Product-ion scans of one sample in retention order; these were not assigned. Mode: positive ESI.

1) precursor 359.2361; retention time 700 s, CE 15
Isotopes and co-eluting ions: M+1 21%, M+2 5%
359.2361 = 100
344.3211 = 5
328.9685 = 3
314.2042 = 4
294.9721 = 4
283.3168 = 6
272.0618 = 4
219.0472 = 11
197.1152 = 4
189.1890 = 4
184.8868 = 8
179.9156 = 4
153.0225 = 4

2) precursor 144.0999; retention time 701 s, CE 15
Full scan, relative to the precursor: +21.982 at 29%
132.0824 = 100
103.9559 = 67

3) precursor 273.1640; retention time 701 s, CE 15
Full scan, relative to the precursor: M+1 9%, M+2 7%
273.1633 = 100
245.1815 = 22
229.7996 = 16
216.0834 = 17
215.0894 = 16
203.1546 = 16
201.0419 = 14
198.1035 = 29
180.0764 = 14
177.2124 = 16
173.0727 = 31
172.0966 = 25
162.0619 = 13
143.0727 = 21
121.0883 = 15

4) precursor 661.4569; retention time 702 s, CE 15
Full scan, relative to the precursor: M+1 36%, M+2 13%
661.4573 = 100
653.4113 = 9
617.1138 = 9
589.6247 = 12
558.1215 = 13
552.1403 = 10
530.2911 = 8
512.9431 = 9
499.1513 = 20
486.8731 = 22
405.2162 = 11
371.0918 = 11
324.9706 = 8
283.2579 = 9
241.0056 = 7
204.0549 = 12
128.9518 = 7
109.1010 = 10

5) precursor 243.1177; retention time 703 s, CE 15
213.1973 = 57
202.9778 = 52
202.1086 = 40
201.0103 = 59
187.1163 = 43
186.1281 = 55
180.9975 = 41
178.9478 = 100
178.7923 = 38
172.1111 = 87
166.2072 = 48
147.1140 = 41
141.0775 = 41
139.0115 = 44
133.8952 = 59
132.1690 = 56
127.9066 = 68
114.0234 = 47

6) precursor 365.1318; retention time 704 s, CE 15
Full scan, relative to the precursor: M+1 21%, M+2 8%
361.8859 = 45
361.1802 = 67
355.3979 = 86
352.8642 = 43
310.9299 = 95
274.8842 = 40
267.1543 = 74
245.2979 = 67
223.1273 = 55
189.0441 = 50
184.8864 = 45
183.8599 = 62
175.0342 = 95
164.0420 = 38
139.1166 = 100
119.0816 = 55
114.1089 = 36
103.9690 = 36

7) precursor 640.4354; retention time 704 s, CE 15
640.4370 = 100
629.2784 = 9
617.6838 = 14
607.5631 = 10
593.3702 = 10
579.6846 = 13
576.5914 = 33
561.3921 = 9
535.8138 = 13
516.5037 = 8
492.3299 = 8
491.2696 = 15
437.1548 = 13
352.1482 = 12
244.8661 = 15
189.8949 = 8
138.0997 = 8
108.1362 = 11

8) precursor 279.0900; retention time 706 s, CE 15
279.0862 = 100
222.1180 = 11
222.0972 = 11
220.0830 = 9
212.1368 = 14
202.0464 = 11
201.0437 = 33
173.0505 = 23
171.0317 = 10
165.9825 = 16
157.0882 = 21
133.0188 = 10
129.0687 = 32
126.9758 = 15
121.0264 = 14

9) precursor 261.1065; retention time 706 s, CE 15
250.1191 = 33
247.2150 = 100
221.1634 = 64
219.1399 = 44
219.0861 = 60
203.1564 = 76
188.0913 = 62
182.1871 = 44

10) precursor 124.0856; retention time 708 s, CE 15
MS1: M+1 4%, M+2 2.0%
124.0840 = 100
112.8433 = 71
111.9547 = 37
100.0305 = 39

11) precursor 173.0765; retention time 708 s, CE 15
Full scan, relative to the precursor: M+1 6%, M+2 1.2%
161.1185 = 93
153.0874 = 89
148.8100 = 85
136.1017 = 100
136.0516 = 72
133.0453 = 59
133.0117 = 63

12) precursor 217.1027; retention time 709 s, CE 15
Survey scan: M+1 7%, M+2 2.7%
202.1142 = 42
199.1005 = 61
190.0605 = 32
177.1094 = 42
151.9834 = 51
150.0766 = 28
145.0920 = 47
143.0681 = 26
133.0753 = 56
132.1034 = 100
131.0596 = 67

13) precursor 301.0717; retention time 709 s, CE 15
295.9247 = 84
257.2080 = 68
234.1019 = 74
232.2019 = 61
231.1473 = 48
231.1240 = 100
184.8867 = 84
150.1138 = 68
117.9635 = 57

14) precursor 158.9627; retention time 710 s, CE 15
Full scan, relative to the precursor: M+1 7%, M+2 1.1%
147.0900 = 78
144.0773 = 67
123.1430 = 52
119.0602 = 74
116.0605 = 100
105.0342 = 70

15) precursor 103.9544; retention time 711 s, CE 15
101.8640 = 100

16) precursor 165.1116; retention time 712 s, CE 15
151.0781 = 41
150.0242 = 100
135.0899 = 52
124.0848 = 98
122.0865 = 41
109.0761 = 48

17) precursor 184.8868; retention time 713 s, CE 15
168.0800 = 62
146.0832 = 92
143.0601 = 100
105.0707 = 96

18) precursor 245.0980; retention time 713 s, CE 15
226.0499 = 22
218.1651 = 49
188.7932 = 20
156.1027 = 14
146.0726 = 34
130.0302 = 18
125.0794 = 14
124.0891 = 50
124.0850 = 100
120.0784 = 18
102.0454 = 14

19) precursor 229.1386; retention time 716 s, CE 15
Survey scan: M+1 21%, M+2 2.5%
229.1384 = 65
222.1712 = 58
208.8236 = 67
204.8478 = 44
191.9430 = 89
190.9837 = 53
185.0413 = 47
174.1276 = 100
173.1073 = 64
173.0802 = 84
165.1606 = 46
162.1022 = 49
158.0953 = 62
151.0876 = 46
148.0844 = 44
143.8766 = 58
129.0679 = 60
100.8796 = 51

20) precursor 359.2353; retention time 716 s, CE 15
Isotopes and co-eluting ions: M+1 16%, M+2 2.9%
359.2367 = 100
353.7331 = 14
351.3155 = 9
333.3110 = 3
326.9574 = 3
313.1923 = 9
268.2882 = 6
245.1439 = 6
240.2654 = 5
238.1488 = 6
237.1080 = 4
206.8804 = 6
196.8257 = 4
176.9980 = 4
121.9498 = 3

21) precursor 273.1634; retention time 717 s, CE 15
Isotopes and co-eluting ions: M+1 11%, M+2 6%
273.1624 = 100
258.1228 = 15
244.1444 = 14
220.8295 = 27
216.0971 = 14
214.1529 = 10
136.0083 = 10
129.0669 = 9

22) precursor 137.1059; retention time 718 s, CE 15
137.1073 = 100
121.0894 = 81

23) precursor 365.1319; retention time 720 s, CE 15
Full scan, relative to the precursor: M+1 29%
356.9088 = 91
346.3381 = 77
343.8818 = 100
322.2505 = 49
321.8973 = 63
310.2723 = 49
285.0635 = 91
249.9684 = 49
248.0967 = 74
239.9905 = 69
192.8275 = 74
177.8339 = 60
132.1180 = 54

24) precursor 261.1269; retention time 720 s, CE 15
259.2757 = 66
257.9293 = 66
234.1054 = 100
222.1672 = 55
207.1811 = 59
189.0886 = 90
170.0128 = 62
165.1222 = 97
161.1062 = 48
129.0759 = 52
112.9581 = 90

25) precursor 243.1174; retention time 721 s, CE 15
227.0796 = 68
226.1304 = 46
217.1307 = 43
211.0558 = 43
205.1432 = 57
201.0667 = 100
189.0759 = 57
188.0621 = 51
170.0727 = 86
168.0761 = 88
160.0939 = 94
159.0888 = 66
148.1083 = 63
146.0779 = 40
130.0673 = 40
118.0586 = 74

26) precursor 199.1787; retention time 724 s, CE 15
197.0906 = 46
175.0943 = 44
160.0849 = 49
141.1073 = 59
119.0462 = 100

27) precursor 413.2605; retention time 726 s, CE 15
413.2558 = 100
396.3041 = 86
357.1385 = 95
356.7333 = 68
343.1918 = 77
298.2428 = 68
231.1237 = 64
158.0265 = 73
132.0794 = 95

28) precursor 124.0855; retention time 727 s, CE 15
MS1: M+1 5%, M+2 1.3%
124.0865 = 100
118.9174 = 35
118.9102 = 23
109.8724 = 42
108.0765 = 42
106.9088 = 19

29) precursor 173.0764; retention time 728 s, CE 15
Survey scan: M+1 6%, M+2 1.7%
161.0969 = 33
160.0759 = 35
159.1025 = 48
158.1004 = 36
158.0947 = 66
157.0854 = 46
157.0377 = 35
149.9921 = 35
133.0769 = 100
131.0571 = 41
118.0625 = 44
103.0291 = 33

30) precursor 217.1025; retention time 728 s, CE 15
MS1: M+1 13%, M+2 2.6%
217.1007 = 100
190.1113 = 28
162.1283 = 25
160.0829 = 44
149.0767 = 34
140.8855 = 26
138.1261 = 34
136.0889 = 77
118.0633 = 47

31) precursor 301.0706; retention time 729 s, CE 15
274.9538 = 42
256.1621 = 60
255.1530 = 40
242.1911 = 40
242.1521 = 100
229.7945 = 77
218.0755 = 38
214.1086 = 65
134.0948 = 40

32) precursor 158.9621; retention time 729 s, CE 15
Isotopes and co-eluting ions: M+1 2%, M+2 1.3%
148.0725 = 54
147.0817 = 58
147.0772 = 61
143.0725 = 100
132.0672 = 63
123.0779 = 55

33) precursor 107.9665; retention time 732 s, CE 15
108.0817 = 100

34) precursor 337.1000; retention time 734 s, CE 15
319.8837 = 50
276.1352 = 80
201.1379 = 63
109.0780 = 100

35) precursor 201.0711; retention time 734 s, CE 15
199.1176 = 51
187.0960 = 86
186.1035 = 72
176.1151 = 33
174.1008 = 53
160.0939 = 91
157.0829 = 39
153.0419 = 44
146.0745 = 51
146.0686 = 58
144.0766 = 44
132.0803 = 77
121.0722 = 58
119.0585 = 98
118.0706 = 100

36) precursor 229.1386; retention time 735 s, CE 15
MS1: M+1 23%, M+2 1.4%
229.1367 = 44
227.0049 = 35
221.8242 = 41
220.9074 = 35
215.9460 = 59
213.1992 = 100
212.1059 = 48
204.8545 = 39
179.8712 = 89
162.1939 = 39
162.1049 = 39
140.9253 = 48
136.0414 = 100
129.0659 = 35
122.0986 = 45
117.0620 = 45
110.9618 = 42
107.9160 = 45

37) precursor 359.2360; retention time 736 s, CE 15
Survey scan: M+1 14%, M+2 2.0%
359.2373 = 100
353.3159 = 9
343.3091 = 5
321.2862 = 4
298.0310 = 5
290.2581 = 3
285.1922 = 5
284.0050 = 9
266.1311 = 10
225.0340 = 4
202.1586 = 5
158.9653 = 6
155.0926 = 5

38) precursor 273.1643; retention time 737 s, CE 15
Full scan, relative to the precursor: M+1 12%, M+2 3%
273.1618 = 72
242.1877 = 55
201.0435 = 100
196.1125 = 26
176.1441 = 34
176.0673 = 43
175.1249 = 47
163.0886 = 28
158.0848 = 36
154.0638 = 31
150.0624 = 38
129.9319 = 60
124.0868 = 26
120.9615 = 40

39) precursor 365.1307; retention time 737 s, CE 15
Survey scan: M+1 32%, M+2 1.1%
271.1653 = 41
229.0818 = 46
215.1629 = 100

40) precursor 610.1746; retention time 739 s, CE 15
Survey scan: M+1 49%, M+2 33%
498.9885 = 21
439.2593 = 24
407.7213 = 31
400.9842 = 23
391.2654 = 20
358.0659 = 23
356.0732 = 21
356.0629 = 29
355.0719 = 27
355.0636 = 100
283.0487 = 20
281.8863 = 21
281.0432 = 36
266.9973 = 33
266.9915 = 40
221.0827 = 41
218.2075 = 21
147.0629 = 20

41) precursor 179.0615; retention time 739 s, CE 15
179.0641 = 100
164.1175 = 63
155.0093 = 34
154.1409 = 71
138.1002 = 46
137.0249 = 34
136.0175 = 73
129.0088 = 63
121.0746 = 46
120.0803 = 46
109.0768 = 90

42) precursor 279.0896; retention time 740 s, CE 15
264.1586 = 50
252.1100 = 34
236.0757 = 39
235.2134 = 26
233.0809 = 26
227.8146 = 36
224.0224 = 29
204.1669 = 27
202.0501 = 26
201.0497 = 30
201.0437 = 100
170.1083 = 27
160.0964 = 36
153.0910 = 36
134.0950 = 41
133.0969 = 31
108.0048 = 26
101.9777 = 27

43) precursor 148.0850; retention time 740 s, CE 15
148.0857 = 64
142.0313 = 38
135.1027 = 46
111.0517 = 100
105.9519 = 77

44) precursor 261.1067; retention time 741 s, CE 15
249.0260 = 21
234.1132 = 35
221.0795 = 31
212.8563 = 18
208.2057 = 21
204.1092 = 23
189.1505 = 19
189.1006 = 38
175.1193 = 100
160.0967 = 27
160.0751 = 28
158.0739 = 37
148.1096 = 28

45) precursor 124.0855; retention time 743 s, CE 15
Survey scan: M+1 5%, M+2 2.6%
124.0862 = 100
121.5824 = 15
120.5368 = 11
117.4858 = 9
116.7724 = 15
113.1987 = 20
112.2279 = 8
111.1934 = 11
110.8980 = 8
108.2868 = 38

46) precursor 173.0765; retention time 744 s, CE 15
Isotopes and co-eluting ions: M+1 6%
161.8056 = 27
158.0952 = 100
147.0884 = 30
146.0946 = 27
144.0735 = 38
135.0887 = 41
134.8906 = 80
133.9942 = 64
132.0777 = 27
131.0699 = 32
127.0522 = 73
123.0751 = 25
118.0633 = 35
114.8687 = 59
107.0922 = 73

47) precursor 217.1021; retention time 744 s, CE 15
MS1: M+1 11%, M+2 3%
217.1038 = 100
201.0669 = 91
199.1210 = 40
177.1095 = 28
174.1116 = 68
163.0328 = 42
161.0181 = 36
149.1065 = 28
148.0591 = 36
135.0735 = 34
130.0641 = 36
128.0603 = 36
127.9321 = 28
121.0768 = 28
117.0443 = 53
115.1257 = 30
114.0519 = 42
109.0736 = 92

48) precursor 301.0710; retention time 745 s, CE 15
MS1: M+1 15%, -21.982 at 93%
248.1850 = 88
216.1495 = 47
204.1738 = 62
203.1650 = 78
202.0446 = 47
197.1469 = 100
194.8449 = 53
189.0363 = 59
169.9045 = 94
143.0730 = 91

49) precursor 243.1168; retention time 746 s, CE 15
213.1484 = 82
190.1203 = 68
184.1065 = 100
172.1091 = 100
161.1089 = 57
151.0930 = 96
147.0768 = 60
144.0761 = 86

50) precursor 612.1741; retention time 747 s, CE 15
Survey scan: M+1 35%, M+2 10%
569.1288 = 46
556.6507 = 53
555.2857 = 43
536.0695 = 45
508.2193 = 38
373.6625 = 48
356.0659 = 72
355.0652 = 100
282.0423 = 54
281.0497 = 62
268.9949 = 62
267.9985 = 79
266.9932 = 49
263.2798 = 39
221.0804 = 51
208.9180 = 39
172.0249 = 44
130.0950 = 44

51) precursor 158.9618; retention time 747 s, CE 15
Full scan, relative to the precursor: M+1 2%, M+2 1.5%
156.0813 = 100
143.0689 = 96
118.0466 = 78

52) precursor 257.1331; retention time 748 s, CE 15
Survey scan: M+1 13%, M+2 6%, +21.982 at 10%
257.1296 = 55
241.0847 = 27
228.1099 = 32
225.0751 = 29
224.1350 = 41
202.1173 = 62
201.7741 = 25
201.1349 = 57
187.1194 = 34
178.1225 = 27
174.0999 = 100
172.1070 = 27
162.1255 = 30
161.0802 = 27
134.0670 = 66
120.0553 = 80

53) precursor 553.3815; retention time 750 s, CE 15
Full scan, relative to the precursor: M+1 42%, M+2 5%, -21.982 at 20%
553.3770 = 100
523.0510 = 27
477.1034 = 29
417.8449 = 28
398.7076 = 25
397.1876 = 30
381.0327 = 28
344.2386 = 33
317.0407 = 36
315.1133 = 31
314.1778 = 28
313.1770 = 61
313.1704 = 33
248.2301 = 27
207.2577 = 32
158.9621 = 26
120.1471 = 37
115.9898 = 25

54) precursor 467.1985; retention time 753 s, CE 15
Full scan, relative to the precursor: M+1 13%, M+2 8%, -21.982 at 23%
467.2009 = 100
429.1096 = 60
428.2060 = 42
371.1593 = 64
355.0688 = 45
331.1264 = 76
311.0856 = 82
198.9658 = 57

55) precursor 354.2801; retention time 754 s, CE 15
274.1390 = 94
205.1941 = 100
202.8575 = 100
129.0693 = 94

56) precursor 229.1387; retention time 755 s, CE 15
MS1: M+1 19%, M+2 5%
229.1380 = 100
215.1214 = 53
204.0166 = 51
196.9065 = 49
189.1103 = 61
182.8418 = 71
178.2217 = 69
174.1298 = 49
174.1227 = 63
174.1123 = 57
173.9231 = 78
173.0796 = 86
148.0830 = 51
144.0754 = 51
142.0489 = 96
138.0027 = 57
124.0869 = 59
121.8772 = 73

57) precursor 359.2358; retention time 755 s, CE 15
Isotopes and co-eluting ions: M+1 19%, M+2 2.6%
359.2341 = 100
318.1616 = 3
313.1858 = 4
280.8993 = 11
265.8664 = 3
230.8826 = 5
228.1908 = 5
219.9935 = 9
219.8103 = 3
205.0652 = 13
202.0614 = 4
196.0824 = 3
195.0877 = 4
158.0293 = 4
150.0684 = 5
110.9000 = 3
107.0131 = 3
105.0322 = 3

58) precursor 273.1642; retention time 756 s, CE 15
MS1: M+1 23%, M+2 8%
273.1640 = 100
252.2714 = 20
232.1316 = 20
219.0960 = 47
215.1437 = 38
203.1627 = 43
202.0807 = 23
190.1377 = 32
163.0954 = 22
141.0085 = 30
134.0947 = 31
131.0725 = 23
130.0673 = 23
110.0572 = 18
106.0667 = 18

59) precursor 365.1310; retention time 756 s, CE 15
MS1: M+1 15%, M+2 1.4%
341.5835 = 100
277.1342 = 85
189.0866 = 56
139.8087 = 70

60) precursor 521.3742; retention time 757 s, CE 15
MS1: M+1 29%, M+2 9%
521.3808 = 76
514.7620 = 47
506.7602 = 33
502.7885 = 33
479.2433 = 44
456.3064 = 44
399.2709 = 100
399.1538 = 33
385.9244 = 36
377.2599 = 53
357.2857 = 33
339.8369 = 62
270.9652 = 80
238.8777 = 53
238.1908 = 31
184.8865 = 47
133.0814 = 42

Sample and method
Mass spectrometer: Waters SYNAPT G2-S
